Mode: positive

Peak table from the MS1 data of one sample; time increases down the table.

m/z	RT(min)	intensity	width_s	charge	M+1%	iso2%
214.090	0.37	2.0e4	2	1	12	-
334.037	0.37	1.0e4	2	-	-	-
340.020	0.37	8.9e3	2	-	-	-
284.081	0.37	7.1e3	2	-	-	-
324.048	0.37	7.0e3	2	-	-	-
381.963	0.37	6.1e3	2	-	-	-
330.072	0.37	3.9e3	1	-	-	-
80.973	0.37	3.9e3	3	-	-	-
414.977	0.37	3.8e3	5	-	-	-
370.075	0.37	2.2e4	2	-	-	-
129.065	0.37	9.3e3	2	-	-	-
114.065	0.38	2.8e4	2	-	-	-
171.149	0.38	2.5e4	2	-	-	-
204.152	0.38	1.8e4	1	-	-	-
332.096	0.38	1.5e4	2	-	-	-
487.034	0.38	1.4e4	1	1	14	-
274.093	0.38	1.4e4	2	-	-	-
503.008	0.38	9.2e3	2	-	-	-
300.059	0.38	6.7e3	3	-	-	-
543.138	0.38	5.4e3	2	-	-	-
203.296	0.38	5.1e3	1	-	-	-
147.117	0.38	4.9e3	2	-	-	-
527.162	0.38	4.6e3	1	-	-	-
524.990	0.38	4.6e3	1	-	-	-
326.958	0.38	4.4e3	2	-	-	-
471.064	0.38	4.1e3	1	-	-	-
115.049	0.38	3.7e3	2	-	-	-
264.121	0.38	3.0e4	3	-	-	-
298.055	0.38	2.7e4	2	-	-	-
329.195	0.38	1.9e4	2	1	19	-
228.978	0.38	1.4e4	2	-	-	-
369.249	0.38	1.2e4	3	1	25	-
308.094	0.38	9.1e3	2	-	-	-
427.310	0.38	8.0e3	1	-	-	-
488.263	0.38	6.4e3	3	1	44	-
563.023	0.38	5.5e3	2	-	-	-
352.065	0.38	4.8e3	2	-	-	-
138.054	0.38	4.2e3	3	-	-	-
517.268	0.39	3.2e4	1	1	23	7
705.191	0.39	1.9e4	2	1	22	-
